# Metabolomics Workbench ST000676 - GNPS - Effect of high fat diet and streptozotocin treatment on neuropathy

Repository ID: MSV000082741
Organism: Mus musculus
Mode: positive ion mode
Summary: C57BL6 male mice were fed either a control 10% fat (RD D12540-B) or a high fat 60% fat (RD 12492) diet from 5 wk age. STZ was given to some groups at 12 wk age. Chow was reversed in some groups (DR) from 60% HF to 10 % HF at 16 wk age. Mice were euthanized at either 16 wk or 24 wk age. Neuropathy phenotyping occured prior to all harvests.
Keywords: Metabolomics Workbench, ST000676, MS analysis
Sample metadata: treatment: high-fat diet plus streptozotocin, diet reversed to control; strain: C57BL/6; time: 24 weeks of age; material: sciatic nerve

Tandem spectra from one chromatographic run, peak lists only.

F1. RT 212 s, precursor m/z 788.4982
[
mz 59.0607 abund 3
mz 184.0719 abund 32
mz 265.2449 abund 2
mz 397.3048 abund 4
mz 398.2962 abund 8
mz 603.5317 abund 100
]

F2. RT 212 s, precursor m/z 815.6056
[
mz 184.0701 abund 9
mz 413.2654 abund 100
mz 425.3155 abund 19
mz 425.3286 abund 8
mz 630.5609 abund 3
mz 661.5933 abund 3
mz 755.4663 abund 2
mz 755.4780 abund 5
mz 815.5976 abund 40
]

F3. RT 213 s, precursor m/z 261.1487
[
mz 54.9850 abund 7
mz 82.9973 abund 8
mz 98.9775 abund 100
mz 99.9783 abund 47
mz 128.9517 abund 4
mz 140.0012 abund 51
mz 140.9954 abund 33
mz 141.0428 abund 11
mz 158.9891 abund 4
mz 159.0025 abund 19
mz 159.0304 abund 6
mz 159.9971 abund 35
mz 160.0319 abund 4
mz 201.0644 abund 50
]

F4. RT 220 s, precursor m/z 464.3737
[
mz 74.0979 abund 72
mz 124.9982 abund 5
mz 165.0934 abund 8
mz 171.1392 abund 3
mz 181.0271 abund 8
mz 184.0734 abund 4
mz 292.2981 abund 5
mz 341.0174 abund 3
mz 391.2918 abund 5
mz 423.3267 abund 6
mz 429.0841 abund 6
mz 429.3778 abund 12
mz 447.1281 abund 2
mz 447.2846 abund 100
]

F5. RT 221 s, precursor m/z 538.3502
[
mz 88.1130 abund 23
mz 119.0821 abund 24
mz 177.0935 abund 54
mz 193.1616 abund 37
mz 385.2935 abund 22
mz 386.3033 abund 50
mz 387.2578 abund 55
mz 395.3513 abund 18
mz 396.3454 abund 18
mz 397.3615 abund 100
mz 403.3219 abund 45
mz 404.3043 abund 54
mz 521.3306 abund 43
mz 521.3920 abund 23
]

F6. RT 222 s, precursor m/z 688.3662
[
mz 105.0692 abund 4
mz 149.0225 abund 7
mz 279.1581 abund 4
mz 285.1675 abund 5
mz 391.2843 abund 13
mz 392.2859 abund 11
mz 393.2935 abund 4
mz 395.2066 abund 4
mz 431.2278 abund 19
mz 503.3020 abund 5
mz 549.2718 abund 12
mz 551.2839 abund 36
mz 671.3445 abund 46
mz 688.3672 abund 100
]

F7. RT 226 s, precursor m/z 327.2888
[
mz 77.0378 abund 6
mz 98.9845 abund 81
mz 152.0616 abund 19
mz 153.0676 abund 13
mz 174.9923 abund 63
mz 215.0260 abund 32
mz 229.1059 abund 8
mz 233.0354 abund 13
mz 239.2400 abund 14
mz 251.0004 abund 63
mz 251.0451 abund 17
mz 286.1718 abund 9
mz 309.2782 abund 100
mz 327.2847 abund 52
]

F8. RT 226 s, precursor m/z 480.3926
[
mz 88.1127 abund 58
mz 89.1159 abund 25
mz 90.1190 abund 3
mz 167.9923 abund 15
mz 339.2879 abund 25
mz 420.2235 abund 2
mz 420.2418 abund 7
mz 439.3238 abund 5
mz 445.3598 abund 4
mz 462.2458 abund 8
mz 463.2655 abund 3
mz 463.3455 abund 2
mz 463.3836 abund 3
mz 480.3957 abund 100
]

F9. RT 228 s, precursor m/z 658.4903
[
mz 133.0638 abund 1
mz 133.0849 abund 1
mz 177.0910 abund 15
mz 221.1400 abund 1
mz 227.2004 abund 1
mz 459.2560 abund 1
mz 459.2767 abund 1
mz 555.1308 abund 1
mz 556.1056 abund 1
mz 567.3636 abund 1
mz 641.3802 abund 1
mz 641.4259 abund 1
mz 656.2811 abund 1
mz 658.4915 abund 100
]

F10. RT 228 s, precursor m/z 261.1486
[
mz 59.0609 abund 6
mz 98.9745 abund 100
mz 99.9761 abund 22
mz 139.9990 abund 38
mz 141.0019 abund 13
mz 159.0005 abund 10
mz 159.0337 abund 19
mz 159.9980 abund 29
mz 160.0336 abund 22
mz 201.0225 abund 15
mz 201.0630 abund 47
mz 226.1483 abund 16
]

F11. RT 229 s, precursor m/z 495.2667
[
mz 301.1414 abund 3
mz 322.3390 abund 4
mz 323.3457 abund 6
mz 341.3667 abund 4
mz 411.9531 abund 4
mz 413.2678 abund 100
mz 477.3506 abund 3
mz 478.3467 abund 3
mz 495.2627 abund 12
]

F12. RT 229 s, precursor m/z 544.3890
[
mz 59.0632 abund 3
mz 88.1101 abund 2
mz 88.1161 abund 5
mz 154.1303 abund 4
mz 266.1541 abund 2
mz 266.1857 abund 3
mz 309.2695 abund 5
mz 309.2820 abund 3
mz 484.2057 abund 2
mz 509.3321 abund 6
mz 527.4039 abund 2
mz 527.4331 abund 6
mz 542.5986 abund 8
mz 544.3917 abund 100
]

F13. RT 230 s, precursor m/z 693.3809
[
mz 59.0629 abund 6
mz 184.0773 abund 2
mz 301.1394 abund 26
mz 302.1466 abund 38
mz 303.1453 abund 11
mz 303.1593 abund 4
mz 413.2669 abund 59
mz 414.2665 abund 100
mz 415.2729 abund 87
mz 577.5258 abund 5
mz 578.5217 abund 84
]

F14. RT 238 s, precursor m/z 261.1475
[
mz 98.9753 abund 100
mz 99.9786 abund 36
mz 140.0005 abund 21
mz 140.9998 abund 23
mz 149.0211 abund 7
mz 158.9949 abund 36
mz 159.0337 abund 27
mz 159.9996 abund 22
mz 160.0388 abund 29
mz 201.0217 abund 14
mz 201.0559 abund 11
mz 202.1251 abund 8
mz 226.0998 abund 11
mz 243.2130 abund 8
]

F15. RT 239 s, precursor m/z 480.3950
[
mz 88.1126 abund 68
mz 89.1159 abund 26
mz 90.1200 abund 2
mz 149.0252 abund 3
mz 167.9930 abund 13
mz 329.2675 abund 3
mz 339.2883 abund 23
mz 371.3516 abund 3
mz 372.9724 abund 2
mz 439.3061 abund 2
mz 445.3824 abund 2
mz 462.2474 abund 10
mz 463.4009 abund 4
mz 480.3974 abund 100
]

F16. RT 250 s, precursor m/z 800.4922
[
mz 59.0626 abund 2
mz 149.0229 abund 7
mz 150.0261 abund 2
mz 279.1593 abund 3
mz 280.1551 abund 2
mz 391.2838 abund 15
mz 392.2854 abund 28
mz 393.2926 abund 16
mz 410.3148 abund 2
mz 414.2717 abund 3
mz 429.2378 abund 2
mz 685.6228 abund 5
mz 740.4775 abund 2
mz 800.5010 abund 100
]

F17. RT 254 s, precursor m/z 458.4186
[
mz 88.1134 abund 54
mz 153.0184 abund 3
mz 315.1771 abund 4
mz 377.3241 abund 4
mz 391.3700 abund 3
mz 398.2961 abund 12
mz 398.3498 abund 8
mz 405.3728 abund 3
mz 416.3553 abund 6
mz 423.3104 abund 6
mz 423.3730 abund 6
mz 441.3440 abund 3
mz 441.3864 abund 7
mz 458.4137 abund 100
]

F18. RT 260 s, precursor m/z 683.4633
[
mz 59.0622 abund 3
mz 88.1132 abund 2
mz 119.0847 abund 1
mz 133.0658 abund 1
mz 237.1595 abund 1
mz 293.2173 abund 1
mz 413.2618 abund 1
mz 442.1873 abund 1
mz 532.2783 abund 2
mz 546.2558 abund 1
mz 623.3147 abund 1
mz 642.2794 abund 15
mz 666.3504 abund 12
mz 683.4593 abund 100
]

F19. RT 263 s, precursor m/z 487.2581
[
mz 59.0625 abund 3
mz 97.0763 abund 9
mz 147.0809 abund 2
mz 171.1154 abund 3
mz 209.0727 abund 2
mz 211.0533 abund 2
mz 323.1791 abund 3
mz 353.1836 abund 22
mz 406.3366 abund 4
mz 425.1665 abund 2
mz 427.2808 abund 2
mz 438.3547 abund 2
mz 470.4171 abund 2
mz 487.2613 abund 100
]

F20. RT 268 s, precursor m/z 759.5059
[
mz 177.1266 abund 8
mz 184.0724 abund 5
mz 219.1742 abund 49
mz 266.9814 abund 2
mz 605.5479 abund 3
mz 742.4700 abund 8
mz 742.5005 abund 4
mz 757.0423 abund 1
mz 759.5083 abund 100
]

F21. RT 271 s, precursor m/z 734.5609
[
mz 184.0720 abund 15
mz 327.0782 abund 1
mz 345.2046 abund 1
mz 397.2932 abund 1
mz 593.4557 abund 1
mz 734.5679 abund 100
]

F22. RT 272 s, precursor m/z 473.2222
[
mz 147.0198 abund 9
mz 147.1154 abund 3
mz 165.0309 abund 4
mz 210.9904 abund 2
mz 229.0023 abund 4
mz 305.0345 abund 4
mz 361.0955 abund 10
mz 417.1581 abund 100
mz 473.2209 abund 56
]

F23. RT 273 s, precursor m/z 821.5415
[
mz 219.1730 abund 13
mz 350.1691 abund 34
mz 568.3334 abund 33
mz 786.4975 abund 100
mz 804.5134 abund 11
]

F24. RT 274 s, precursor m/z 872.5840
[
mz 59.0624 abund 3
mz 184.0705 abund 21
mz 573.4624 abund 6
mz 573.4985 abund 9
mz 575.4997 abund 34
mz 575.5394 abund 3
mz 599.5021 abund 11
mz 599.5295 abund 4
mz 601.5053 abund 3
mz 601.5193 abund 7
mz 687.6260 abund 100
mz 855.7305 abund 13
mz 855.7825 abund 3
]

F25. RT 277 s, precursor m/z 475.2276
[
mz 147.0194 abund 7
mz 147.1160 abund 3
mz 148.0236 abund 3
mz 149.0245 abund 2
mz 165.0319 abund 3
mz 306.0374 abund 3
mz 335.1744 abund 3
mz 361.0939 abund 4
mz 362.1001 abund 5
mz 363.1010 abund 8
mz 417.1567 abund 11
mz 418.1603 abund 32
mz 419.1646 abund 100
mz 475.2250 abund 76
]

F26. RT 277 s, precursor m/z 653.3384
[
mz 189.0331 abund 3
mz 353.1725 abund 1
mz 383.2130 abund 2
mz 391.0982 abund 5
mz 401.2115 abund 1
mz 417.1506 abund 2
mz 447.1693 abund 12
mz 509.1828 abund 1
mz 621.3109 abund 1
mz 622.3040 abund 12
mz 622.3413 abund 1
mz 636.3830 abund 3
mz 643.2994 abund 2
mz 653.3362 abund 100
]

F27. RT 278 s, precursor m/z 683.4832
[
mz 59.0629 abund 8
mz 509.1885 abund 2
mz 510.1904 abund 8
mz 511.1916 abund 12
mz 566.2499 abund 5
mz 567.2530 abund 11
mz 621.3176 abund 3
mz 622.3123 abund 18
mz 623.3143 abund 100
]

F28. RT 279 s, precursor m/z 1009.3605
[
mz 389.3295 abund 1
mz 465.0408 abund 1
mz 481.0777 abund 2
mz 621.3026 abund 1
mz 622.3074 abund 1
mz 638.3458 abund 1
mz 643.2877 abund 1
mz 896.2325 abund 2
mz 897.2275 abund 16
mz 946.4468 abund 1
mz 949.3718 abund 1
mz 953.2927 abund 18
mz 1009.3557 abund 100
]

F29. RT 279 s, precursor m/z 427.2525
[
mz 164.9850 abund 7
mz 178.9991 abund 23
mz 180.9863 abund 3
mz 194.9948 abund 3
mz 195.0020 abund 2
mz 247.0634 abund 11
mz 261.0787 abund 4
mz 329.1376 abund 4
mz 383.1771 abund 3
mz 392.3625 abund 4
mz 409.3527 abund 5
mz 410.3606 abund 2
mz 410.3935 abund 4
mz 427.2556 abund 100
]

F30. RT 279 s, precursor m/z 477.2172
[
mz 159.0816 abund 2
mz 213.1626 abund 3
mz 215.1425 abund 8
mz 223.0519 abund 12
mz 243.1727 abund 3
mz 271.2052 abund 15
mz 279.1142 abund 24
mz 305.0325 abund 13
mz 335.1764 abund 50
mz 361.0952 abund 36
mz 417.1584 abund 100
mz 477.2127 abund 8
]

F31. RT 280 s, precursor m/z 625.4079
[
mz 119.0836 abund 16
mz 223.0521 abund 5
mz 453.1219 abund 7
mz 456.1354 abund 11
mz 509.1718 abund 9
mz 509.1934 abund 6
mz 512.1927 abund 13
mz 512.2195 abund 6
mz 513.1922 abund 24
mz 565.2477 abund 20
mz 565.2610 abund 7
mz 568.2355 abund 6
mz 569.2634 abund 27
mz 625.4154 abund 100
]

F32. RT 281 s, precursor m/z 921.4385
[
mz 301.1412 abund 17
mz 643.2917 abund 100
mz 921.4438 abund 69
]

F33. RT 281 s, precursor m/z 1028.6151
[
mz 391.2855 abund 3
mz 509.1825 abund 4
mz 565.2460 abund 7
mz 621.3104 abund 100
mz 638.3375 abund 40
mz 1028.6149 abund 22
]

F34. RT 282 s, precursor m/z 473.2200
[
mz 147.0201 abund 9
mz 147.1170 abund 3
mz 165.0301 abund 3
mz 210.9913 abund 3
mz 229.0012 abund 3
mz 305.0342 abund 3
mz 305.1325 abund 3
mz 361.0956 abund 9
mz 361.1920 abund 10
mz 417.1587 abund 100
mz 417.2540 abund 6
mz 473.2213 abund 53
]

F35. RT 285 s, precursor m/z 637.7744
[
mz 215.1426 abund 3
mz 223.0513 abund 5
mz 271.2054 abund 7
mz 279.1143 abund 8
mz 335.1768 abund 12
mz 397.0600 abund 3
mz 453.1218 abund 11
mz 509.1836 abund 24
mz 565.2461 abund 31
mz 619.3292 abund 2
mz 621.3085 abund 100
mz 622.9441 abund 2
]

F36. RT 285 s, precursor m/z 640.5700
[
mz 223.0516 abund 4
mz 279.1145 abund 4
mz 280.1181 abund 4
mz 336.1812 abund 6
mz 337.1838 abund 5
mz 454.1264 abund 7
mz 455.1285 abund 8
mz 509.1851 abund 4
mz 510.1885 abund 18
mz 511.1907 abund 27
mz 566.2515 abund 11
mz 567.2535 abund 33
mz 622.3140 abund 7
mz 623.3156 abund 100
]

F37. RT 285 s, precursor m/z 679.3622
[
mz 59.0634 abund 25
mz 509.1833 abund 2
mz 565.2496 abund 2
mz 621.3102 abund 12
mz 677.1974 abund 3
mz 679.3625 abund 100
]

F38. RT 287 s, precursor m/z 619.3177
[
mz 281.0913 abund 90
mz 335.1887 abund 98
mz 337.1541 abund 37
mz 337.1709 abund 19
mz 431.1306 abund 85
mz 602.4073 abund 100
]

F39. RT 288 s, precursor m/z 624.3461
[
mz 223.0523 abund 11
mz 224.0547 abund 12
mz 280.1168 abund 10
mz 281.1203 abund 10
mz 336.1791 abund 10
mz 337.1857 abund 12
mz 454.1245 abund 9
mz 455.1296 abund 20
mz 456.1325 abund 21
mz 510.1884 abund 16
mz 511.1894 abund 70
mz 512.1921 abund 100
mz 567.2542 abund 31
mz 568.2542 abund 90
]

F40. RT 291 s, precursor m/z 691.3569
[
mz 71.0616 abund 2
mz 184.0735 abund 2
mz 301.1405 abund 30
mz 413.2659 abund 100
mz 576.5075 abund 3
]

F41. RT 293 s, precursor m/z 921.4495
[
mz 301.1395 abund 31
mz 643.2904 abund 100
mz 921.4431 abund 93
]

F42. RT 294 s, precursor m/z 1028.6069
[
mz 391.2835 abund 16
mz 509.1850 abund 2
mz 565.2479 abund 5
mz 621.3069 abund 100
mz 638.3356 abund 38
mz 1028.6124 abund 28
]

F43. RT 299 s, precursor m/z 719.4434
[
mz 99.0901 abund 3
mz 184.0701 abund 14
mz 301.1431 abund 27
mz 302.1394 abund 3
mz 441.2980 abund 100
mz 465.3415 abund 4
mz 578.5160 abund 2
mz 578.5468 abund 3
mz 604.5361 abund 43
mz 621.5088 abund 2
mz 701.5549 abund 4
mz 702.4886 abund 2
]

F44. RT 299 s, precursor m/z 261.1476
[
mz 98.9748 abund 100
mz 99.9824 abund 21
mz 139.9992 abund 42
mz 141.0054 abund 38
mz 141.0466 abund 13
mz 142.0154 abund 4
mz 158.9957 abund 22
mz 159.0249 abund 20
mz 159.0354 abund 31
mz 160.0029 abund 18
mz 160.0296 abund 9
mz 201.0633 abund 25
]

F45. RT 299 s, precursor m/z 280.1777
[
mz 121.0286 abund 5
mz 122.0320 abund 4
mz 149.0232 abund 100
mz 150.0263 abund 96
mz 205.0860 abund 7
mz 206.0895 abund 18
]

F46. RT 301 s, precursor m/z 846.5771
[
mz 184.0742 abund 1
mz 219.1741 abund 1
mz 413.2645 abund 3
mz 414.2716 abund 1
mz 455.3173 abund 1
mz 456.3145 abund 4
mz 549.4869 abund 2
mz 573.4922 abund 2
mz 575.5015 abund 3
mz 661.6129 abund 18
mz 759.4166 abund 1
mz 786.5278 abund 1
mz 788.6113 abund 1
mz 846.5754 abund 100
]

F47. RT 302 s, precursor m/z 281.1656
[
mz 121.0257 abund 5
mz 122.0313 abund 4
mz 123.0330 abund 3
mz 149.0219 abund 61
mz 150.0262 abund 78
mz 151.0274 abund 100
mz 205.0846 abund 4
mz 206.0897 abund 10
mz 207.0914 abund 16
mz 281.1658 abund 21
]

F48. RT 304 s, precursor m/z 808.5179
[
mz 184.0672 abund 2
mz 337.2708 abund 2
mz 339.2902 abund 3
mz 361.2623 abund 2
mz 547.5174 abund 2
mz 548.5297 abund 2
mz 564.5483 abund 2
mz 623.5061 abund 66
mz 625.5202 abund 2
mz 708.5809 abund 10
mz 710.5887 abund 14
mz 728.5762 abund 3
mz 791.5666 abund 2
mz 808.5163 abund 100
]

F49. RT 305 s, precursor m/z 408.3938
[
mz 59.0640 abund 2
mz 71.0877 abund 2
mz 149.0229 abund 100
mz 167.0333 abund 14
mz 261.1479 abund 3
mz 279.1571 abund 7
mz 334.3080 abund 3
mz 391.2834 abund 53
mz 391.3604 abund 3
mz 408.3930 abund 27
]

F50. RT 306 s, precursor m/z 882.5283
[
mz 697.5163 abund 79
mz 882.5229 abund 100
]

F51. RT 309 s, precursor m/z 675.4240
[
mz 184.0726 abund 80
mz 657.5258 abund 2
mz 675.4153 abund 100
]

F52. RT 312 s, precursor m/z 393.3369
[
mz 71.0875 abund 7
mz 113.1308 abund 3
mz 149.0228 abund 100
mz 150.0262 abund 93
mz 151.0288 abund 58
mz 167.0337 abund 12
mz 168.0374 abund 13
mz 169.0395 abund 10
mz 263.1572 abund 2
mz 279.1725 abund 2
mz 280.1609 abund 11
mz 281.1654 abund 14
mz 322.2506 abund 3
mz 393.3352 abund 53
]

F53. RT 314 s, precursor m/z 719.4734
[
mz 184.0729 abund 26
mz 185.0749 abund 4
mz 219.1734 abund 40
mz 301.1433 abund 4
mz 441.2986 abund 18
mz 496.2904 abund 5
mz 578.5120 abund 4
mz 604.5383 abund 48
mz 616.4055 abund 5
mz 701.5653 abund 4
mz 702.4470 abund 48
mz 702.4913 abund 5
mz 702.5276 abund 4
mz 719.4789 abund 100
]

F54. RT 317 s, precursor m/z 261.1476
[
mz 98.9762 abund 100
mz 99.9785 abund 54
mz 140.0021 abund 23
mz 141.0151 abund 23
mz 159.0367 abund 15
mz 159.9956 abund 22
mz 160.0334 abund 18
mz 178.0677 abund 11
mz 200.0180 abund 20
mz 201.0587 abund 14
mz 201.1074 abund 11
mz 220.0873 abund 19
mz 243.2074 abund 12
mz 244.1580 abund 21
]

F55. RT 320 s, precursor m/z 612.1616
[
mz 207.0298 abund 11
mz 223.0618 abund 28
mz 268.9742 abund 6
mz 281.0495 abund 87
mz 297.0870 abund 40
mz 299.0662 abund 22
mz 355.0660 abund 83
mz 373.0777 abund 8
mz 487.0706 abund 8
mz 595.1118 abund 11
mz 595.1300 abund 15
mz 595.1600 abund 7
mz 595.4149 abund 13
mz 612.1642 abund 100
]

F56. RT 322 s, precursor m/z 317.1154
[
mz 59.0628 abund 1
mz 88.1128 abund 1
mz 128.9567 abund 2
mz 256.9575 abund 5
mz 256.9735 abund 5
mz 275.1544 abund 1
mz 282.2039 abund 2
mz 300.2605 abund 3
mz 317.1123 abund 100
]

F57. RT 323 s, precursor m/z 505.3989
[
mz 59.0637 abund 100
mz 115.0842 abund 9
mz 149.0213 abund 8
mz 470.3755 abund 15
mz 487.4431 abund 4
mz 487.4685 abund 34
mz 488.3612 abund 30
]

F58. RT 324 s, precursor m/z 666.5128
[
mz 415.1750 abund 3
mz 608.4620 abund 36
mz 621.3450 abund 100
mz 649.3397 abund 6
mz 666.5212 abund 8
]

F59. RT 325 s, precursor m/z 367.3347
[
mz 88.0777 abund 3
mz 88.1127 abund 100
mz 89.1152 abund 32
mz 149.0218 abund 2
mz 161.1302 abund 2
mz 280.0962 abund 4
mz 301.1465 abund 3
mz 322.3088 abund 12
]

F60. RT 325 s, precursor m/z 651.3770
[
mz 159.0796 abund 11
mz 163.1090 abund 2
mz 175.0153 abund 3
mz 215.1430 abund 7
mz 219.1694 abund 4
mz 231.0779 abund 4
mz 253.1219 abund 9
mz 271.2036 abund 3
mz 287.1481 abund 3
mz 309.1892 abund 5
mz 521.4097 abund 2
mz 539.2454 abund 9
mz 595.3153 abund 20
mz 651.3818 abund 100
]
